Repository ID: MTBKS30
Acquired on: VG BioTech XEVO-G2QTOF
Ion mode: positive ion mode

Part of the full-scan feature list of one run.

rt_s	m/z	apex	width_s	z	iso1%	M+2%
12	113.964	6.0e2	3	-	-	-
13	135.945	7.0e2	6	-	-	-
22	182.984	5.6e2	1	-	-	-
23	159.967	6.0e2	1	-	-	-
25	186.956	8.4e2	18	-	-	-
35	130.966	1.2e3	17	-	-	-
43	68.980	6.1e2	2	-	-	-
43	269.952	6.3e2	1	-	-	-
43	286.955	6.8e2	1	-	-	-
44	241.999	1.4e3	3	-	-	-
44	203.971	9.5e2	1	-	-	-
44	296.943	7.5e2	3	-	-	-
44	73.531	7.2e2	4	-	-	-
44	411.921	7.6e2	2	-	-	-
44	314.952	5.8e2	1	-	-	-
44	383.930	1.9e3	2	-	-	-
44	641.886	1.6e3	2	-	-	-
44	218.982	1.5e3	2	-	-	-
44	410.923	1.5e3	3	-	-	-
44	105.003	1.9e3	4	-	-	-
44	642.876	9.1e2	1	-	-	-
44	116.985	7.4e2	3	-	-	-
44	220.979	5.5e2	1	-	-	-
44	82.013	7.7e2	3	-	-	-
44	524.899	7.4e2	2	-	-	-
44	115.988	6.8e2	3	-	-	-
44	639.887	1.7e3	3	-	-	-
44	270.945	1.6e3	3	-	-	-
45	642.886	1.1e3	1	-	-	-
45	82.536	7.1e2	4	-	-	-
45	265.931	6.3e2	2	-	-	-
45	66.018	5.8e2	3	-	-	-
45	412.914	5.8e2	1	-	-	-
45	271.948	5.5e2	2	-	-	-
45	153.032	2.1e3	4	1	8	-
45	218.983	1.7e3	3	-	-	-
45	226.987	1.0e3	4	-	-	-
45	68.981	8.6e2	3	-	-	-
45	524.904	6.6e2	2	-	-	-
45	87.993	6.4e2	3	-	-	-
45	219.983	5.6e2	3	-	-	-
45	269.948	1.5e3	3	-	-	-
45	526.902	6.3e2	3	-	-	-
45	88.990	7.4e2	3	-	-	-
45	265.014	7.1e2	2	-	-	-
45	240.916	6.4e2	2	-	-	-
45	198.939	6.4e2	3	-	-	-
45	94.044	9.4e2	5	-	-	-
45	450.901	6.1e2	1	-	-	-
45	263.933	8.0e2	3	-	-	-
45	149.952	5.7e2	4	-	-	-
45	314.957	5.6e2	1	-	-	-
45	204.968	5.4e2	3	-	-	-
46	642.882	6.2e2	1	-	-	-
46	412.927	6.2e2	1	-	-	-
47	130.086	6.3e2	3	-	-	-
47	350.884	1.3e3	1	1	29	-
47	434.846	6.9e2	1	-	-	-
47	520.802	7.9e2	1	-	-	-
47	324.861	7.4e2	1	-	-	-
47	602.773	6.3e2	1	1	17	45
47	520.820	6.9e2	1	-	-	-
48	404.827	1.7e3	1	1	23	38
48	490.787	1.2e3	1	1	16	-
48	572.750	7.7e2	2	-	-	-
48	406.832	6.3e2	1	-	-	-
48	656.711	9.8e2	1	-	-	-
48	189.159	6.7e2	3	-	-	-
48	574.751	5.7e2	1	-	-	-
48	658.712	8.9e2	1	-	-	-
48	740.673	8.0e2	1	-	-	-
48	489.793	5.9e2	1	-	-	-
48	274.870	7.6e2	1	-	-	-
49	1047.511	6.1e2	2	-	-	-
49	459.776	5.7e2	1	-	-	-
49	962.538	1.2e3	2	1	40	-
49	626.693	2.0e3	2	-	-	-
49	878.586	1.1e3	1	1	24	-
49	237.040	8.2e2	3	-	-	-
49	376.805	8.2e2	1	-	-	-
49	274.873	7.8e2	1	-	-	-
49	442.797	6.5e2	2	-	-	-
49	1090.485	6.0e2	1	1	72	-
49	966.537	5.8e2	0	-	-	-
49	1089.484	5.4e2	1	-	-	-
49	546.729	1.7e3	2	-	-	-
49	964.531	1.4e3	1	-	-	-
49	880.575	1.3e3	2	-	-	-
49	1048.500	1.1e3	2	1	41	-
49	794.619	1.4e3	2	-	-	-
49	1046.500	8.5e2	2	-	-	-
49	878.555	7.2e2	1	1	40	-
49	1384.326	5.7e2	1	-	-	-
49	1130.454	7.1e2	1	-	-	-
49	1005.511	6.8e2	1	1	84	78
49	921.560	5.4e2	1	-	-	-
49	628.688	1.4e3	2	-	-	-
49	1216.417	8.6e2	1	1	41	47
49	1132.463	8.4e2	2	1	46	59
49	1300.377	8.0e2	1	-	-	-
49	1050.503	5.5e2	1	-	-	-
49	710.656	1.6e3	2	-	-	-
49	294.844	1.5e3	2	-	-	-
49	526.757	7.1e2	2	-	-	-
49	1046.484	6.6e2	1	1	95	-
49	963.537	5.6e2	0	-	-	-
49	794.607	1.2e3	1	-	-	-
49	712.649	1.1e3	1	-	-	-
49	796.614	1.1e3	2	-	-	-
49	543.726	6.2e2	2	-	-	-
49	800.577	5.4e2	1	-	-	-
50	462.767	1.2e3	2	-	-	-
50	1132.485	5.8e2	1	-	-	-
50	291.847	1.0e3	1	-	-	-
50	207.889	8.7e2	2	-	-	-
50	349.884	2.1e3	1	-	-	-
50	296.805	1.5e3	1	-	-	-
50	464.725	9.0e2	1	-	-	-
50	544.818	7.3e2	1	-	-	-
50	630.783	6.0e2	1	-	-	-
50	601.770	1.1e3	1	-	-	-
50	548.689	7.3e2	1	-	-	-
50	376.100	6.1e2	2	-	-	-
50	718.618	5.6e2	1	-	-	-
50	544.828	5.5e2	1	-	-	-
50	517.806	9.7e2	1	-	-	-
50	632.644	9.6e2	1	-	-	-
50	294.932	9.5e2	1	-	-	-
50	716.607	8.9e2	1	-	-	-
50	351.879	6.4e2	1	-	-	-
50	603.769	6.4e2	1	-	-	-
50	380.766	1.9e3	2	-	-	-
50	214.841	1.2e3	2	-	-	-
50	628.782	1.2e3	1	-	-	-
50	460.858	9.9e2	1	-	-	-
50	382.766	8.8e2	1	-	-	-
50	351.884	7.4e2	1	-	-	-
50	249.040	1.9e3	1	1	6	-
50	376.894	1.9e3	1	-	-	-
50	214.047	1.7e3	2	-	-	-
50	296.801	1.4e3	2	-	-	-
50	265.923	1.3e3	1	-	-	-
50	280.817	6.9e2	1	-	-	-
51	306.949	8.4e2	1	-	-	-
51	390.910	6.3e2	1	-	-	-
51	378.982	1.7e3	1	-	-	-
51	224.986	6.6e2	1	-	-	-
51	351.971	1.5e3	1	-	-	-
51	247.911	1.1e3	1	-	-	-
51	224.987	9.0e2	1	-	-	-
51	393.003	6.9e2	1	-	-	-
51	112.896	6.9e2	1	-	-	-
51	195.976	6.3e2	1	-	-	-
51	222.030	1.1e3	1	-	-	-
51	209.956	6.8e2	1	-	-	-
51	140.069	5.6e2	1	-	-	-
51	175.144	9.3e2	1	-	-	-
51	160.096	5.7e2	2	-	-	-
51	223.972	6.8e2	1	-	-	-
51	167.023	6.6e2	1	-	-	-
51	158.082	6.0e2	1	-	-	-
51	342.106	1.3e3	2	-	-	-
51	174.893	9.2e2	1	-	-	-
51	298.993	7.4e2	1	-	-	-
51	167.020	6.1e2	1	-	-	-
51	106.050	1.5e3	1	-	-	-
51	161.128	1.3e3	1	-	-	-
51	170.092	1.2e3	1	-	-	-
51	309.059	1.1e3	1	-	-	-
51	87.054	5.6e2	1	-	-	-
51	221.040	5.4e2	0	-	-	-
52	116.033	1.6e3	1	-	-	-
52	279.047	1.2e3	3	-	-	-
52	310.812	9.0e2	1	-	-	-
52	214.058	1.5e3	2	-	-	-
52	298.991	9.5e2	1	-	-	-
52	259.123	7.9e2	1	-	-	-
52	163.059	6.5e2	1	-	-	-
52	132.063	6.1e2	2	-	-	-
52	109.028	1.5e3	2	-	-	-
52	174.885	1.1e3	1	-	-	-
52	81.033	8.1e2	2	1	11	-
52	272.977	6.6e2	2	-	-	-
52	517.005	1.5e3	1	-	-	-
52	115.086	7.4e2	2	-	-	-
52	181.071	1.1e3	3	-	-	-
52	490.188	7.0e2	1	-	-	-
53	272.981	5.8e2	1	-	-	-
53	490.175	1.6e3	2	-	-	-
53	221.042	1.0e3	1	-	-	-
53	517.000	7.2e2	1	-	-	-
53	149.063	1.6e3	2	-	-	-
53	163.057	6.1e2	1	-	-	-
53	249.036	6.8e2	4	-	-	-
53	115.088	7.1e2	1	-	-	-
53	235.021	1.0e3	3	-	-	-
54	204.088	7.3e2	1	-	-	-
54	247.058	1.4e3	3	-	-	-
54	115.038	7.8e2	6	-	-	-
54	285.014	6.6e2	2	-	-	-
54	112.999	1.2e3	2	-	-	-
54	173.021	6.9e2	3	-	-	-
54	383.086	6.5e2	1	-	-	-
54	513.119	6.0e2	1	-	-	-
54	455.115	5.9e2	2	-	-	-
54	98.984	1.4e3	3	-	-	-
54	149.044	7.2e2	3	-	-	-
54	129.066	6.6e2	1	-	-	-
55	204.085	9.4e2	1	-	-	-
55	146.081	8.4e2	3	-	-	-
55	202.951	6.7e2	1	-	-	-
55	307.042	1.2e3	1	1	17	-
55	323.071	9.5e2	1	-	-	-
55	157.012	5.6e2	3	-	-	-
55	259.130	5.6e2	2	-	-	-
55	203.046	1.7e3	1	-	-	-
55	238.093	6.1e2	1	-	-	-
56	203.048	1.8e3	3	-	-	-
56	231.025	6.9e2	1	-	-	-
56	147.024	5.6e2	1	-	-	-
56	293.062	7.1e2	1	-	-	-
56	147.064	1.6e3	2	-	-	-
56	261.037	7.8e2	1	-	-	-
56	220.081	7.4e2	1	-	-	-
56	490.177	6.8e2	1	-	-	-
56	238.091	8.7e2	3	-	-	-
56	69.033	8.0e2	2	-	-	-
56	121.028	5.4e2	1	-	-	-
56	146.117	1.8e3	3	-	-	-
56	458.184	1.3e3	2	-	-	-
56	147.073	1.2e3	1	-	-	-
56	95.049	1.0e3	2	-	-	-
56	396.033	8.1e2	1	-	-	-
56	377.154	1.5e3	2	-	-	-
56	274.100	9.1e2	1	-	-	-
57	127.038	1.5e3	4	-	-	-
57	543.135	8.5e2	2	-	-	-
57	161.093	6.4e2	1	-	-	-
57	85.048	5.8e2	3	-	-	-
57	275.992	5.6e2	2	-	-	-
57	220.082	5.6e2	2	-	-	-
57	272.110	5.5e2	1	-	-	-
57	145.049	9.7e2	4	-	-	-
57	325.107	9.1e2	2	-	-	-
57	408.153	5.6e2	2	-	-	-
57	204.085	1.2e3	3	-	-	-
57	396.150	1.1e3	3	-	-	-
57	85.046	6.4e2	1	-	-	-
57	160.109	1.3e3	1	-	-	-
57	85.028	1.0e3	3	-	-	-
57	274.104	9.4e2	1	-	-	-
57	631.150	5.4e2	3	-	-	-
57	160.096	1.8e3	2	-	-	-
57	205.118	1.4e3	2	1	19	-
57	174.112	1.1e3	3	-	-	-
57	148.096	8.8e2	3	-	-	-
57	185.128	8.1e2	2	-	-	-
57	163.059	7.8e2	3	-	-	-
57	269.149	6.0e2	3	-	-	-
57	206.101	1.4e3	3	-	-	-
57	414.046	8.3e2	2	1	30	-
57	411.160	6.8e2	3	-	-	-
57	424.144	1.9e3	3	-	-	-
57	426.159	1.9e3	3	1	21	-
57	128.107	1.5e3	2	-	-	-
57	133.050	7.6e2	2	-	-	-
57	304.059	6.1e2	1	-	-	-
57	97.027	5.9e2	2	-	-	-
57	160.132	1.3e3	3	-	-	-
58	444.169	2.0e3	2	-	-	-
58	143.088	1.0e3	3	-	-	-
58	167.082	8.5e2	1	-	-	-
58	303.066	8.2e2	4	-	-	-
58	114.054	6.9e2	3	-	-	-
58	527.206	1.1e3	2	1	26	-
58	150.076	1.0e3	3	-	-	-
58	175.105	6.8e2	1	-	-	-
58	613.164	6.5e2	3	-	-	-
58	524.181	1.2e3	3	-	-	-
58	274.101	6.2e2	2	-	-	-
58	294.006	6.0e2	2	-	-	-
58	497.081	7.0e2	2	-	-	-
58	437.174	6.3e2	3	-	-	-
58	128.070	6.0e2	2	-	-	-
58	332.131	7.0e2	1	1	18	-
58	664.116	1.9e3	4	1	24	-
58	460.196	1.1e3	1	-	-	-
58	231.097	7.8e2	2	-	-	-
58	414.041	5.7e2	1	-	-	-
58	152.056	6.4e2	3	-	-	-
58	189.041	5.7e2	1	-	-	-
58	527.213	1.0e3	2	-	-	-
58	613.154	6.0e2	3	-	-	-
59	495.066	9.2e2	3	-	-	-
59	414.046	5.8e2	1	-	-	-
59	72.081	1.2e3	2	-	-	-
59	381.186	1.7e3	3	-	-	-
59	578.107	7.2e2	3	-	-	-
59	527.202	6.1e2	1	-	-	-
59	443.153	5.7e2	1	-	-	-
59	460.201	1.1e3	1	-	-	-
59	304.064	7.5e2	4	-	-	-
59	277.030	7.5e2	1	-	-	-
59	346.130	7.1e2	1	-	-	-
60	85.029	6.1e2	3	-	-	-
60	160.108	1.2e3	1	-	-	-
60	424.139	6.3e2	1	-	-	-
60	277.033	6.4e2	2	-	-	-
60	72.081	6.2e2	1	-	-	-
60	147.074	5.9e2	1	-	-	-
60	405.015	6.5e2	1	-	-	-
61	405.008	9.0e2	5	1	15	-
61	383.078	8.5e2	2	-	-	-
61	525.187	6.9e2	2	-	-	-
63	172.060	9.8e2	4	-	-	-
63	343.117	5.6e2	1	-	-	-
65	405.010	6.3e2	3	-	-	-
65	189.039	8.4e2	5	-	-	-
65	202.951	5.5e2	2	1	20	-
66	118.087	5.9e2	1	-	-	-
67	150.076	6.1e2	2	-	-	-
67	405.005	6.1e2	2	-	-	-
67	381.075	6.1e2	1	-	-	-
68	302.065	7.8e2	3	-	-	-
68	205.950	6.9e2	5	-	-	-
68	189.040	6.9e2	3	-	-	-
68	302.060	8.1e2	1	-	-	-
68	202.951	6.6e2	7	-	-	-
69	162.075	1.1e3	5	-	-	-
69	264.108	1.0e3	5	1	13	-
69	146.117	5.9e2	8	-	-	-
70	246.097	1.1e3	8	-	-	-
70	146.081	6.6e2	3	-	-	-
71	111.008	6.2e2	1	-	-	-
71	189.040	7.0e2	2	-	-	-
71	302.061	6.2e2	6	-	-	-
72	230.989	5.5e2	1	-	-	-
72	118.086	2.1e3	4	-	-	-
73	393.987	6.4e2	2	-	-	-
73	72.081	6.3e2	2	-	-	-
73	141.958	5.9e2	6	-	-	-
73	152.056	9.4e2	3	-	-	-
73	262.092	7.2e2	2	-	-	-
74	188.090	1.0e3	1	-	-	-
74	264.103	6.2e2	2	-	-	-
74	230.987	5.4e2	1	-	-	-
74	157.013	1.4e3	8	-	-	-
74	263.957	6.7e2	7	-	-	-
74	437.972	5.8e2	3	-	-	-
75	202.952	6.2e2	3	-	-	-
75	147.028	7.7e2	6	-	-	-
75	263.954	6.9e2	1	1	19	-
75	175.023	5.7e2	5	-	-	-
75	335.941	5.5e2	3	-	-	-
75	111.007	9.1e2	5	-	-	-
75	264.105	6.5e2	1	-	-	-
75	393.982	9.3e2	2	-	-	-
76	437.979	5.7e2	1	-	-	-
76	246.099	7.6e2	2	-	-	-
77	160.060	2.0e3	2	-	-	-
77	128.106	7.4e2	3	-	-	-
77	172.060	8.8e2	2	-	-	-
78	523.165	1.2e3	1	-	-	-
78	143.089	7.9e2	3	-	-	-
78	264.102	1.1e3	2	-	-	-
78	150.058	9.8e2	1	-	-	-
79	157.012	6.2e2	2	-	-	-
79	524.197	5.9e2	1	-	-	-
79	525.184	6.0e2	1	-	-	-
79	160.096	1.0e3	4	-	-	-
79	160.135	7.1e2	1	-	-	-
79	160.132	6.3e2	3	-	-	-
80	150.058	1.1e3	3	-	-	-
80	576.090	1.3e3	4	-	-	-
80	344.118	9.4e2	3	-	-	-
80	578.101	7.0e2	2	-	-	-
80	524.180	1.9e3	4	-	-	-
81	226.071	2.0e3	5	-	-	-
81	325.103	6.5e2	2	-	-	-
81	495.066	8.0e2	4	-	-	-
81	263.095	2.1e3	5	-	-	-
81	346.131	6.6e2	4	-	-	-
82	578.112	9.3e2	1	-	-	-
82	247.098	5.8e2	1	-	-	-
82	231.098	6.6e2	4	-	-	-
82	525.191	1.1e3	3	1	24	-
83	576.090	6.5e2	1	-	-	-
83	424.143	6.4e2	1	-	-	-
83	578.101	7.5e2	1	-	-	-
84	162.076	1.1e3	7	-	-	-
85	527.213	7.7e2	1	-	-	-
85	157.011	7.4e2	2	-	-	-
85	497.082	5.8e2	4	-	-	-
85	247.099	1.2e3	2	-	-	-
85	304.066	5.5e2	1	-	-	-
86	303.067	6.2e2	5	-	-	-
86	167.081	6.8e2	3	-	-	-
86	382.023	5.5e2	1	1	19	-
86	102.055	1.3e3	7	-	-	-
86	116.070	8.9e2	8	-	-	-
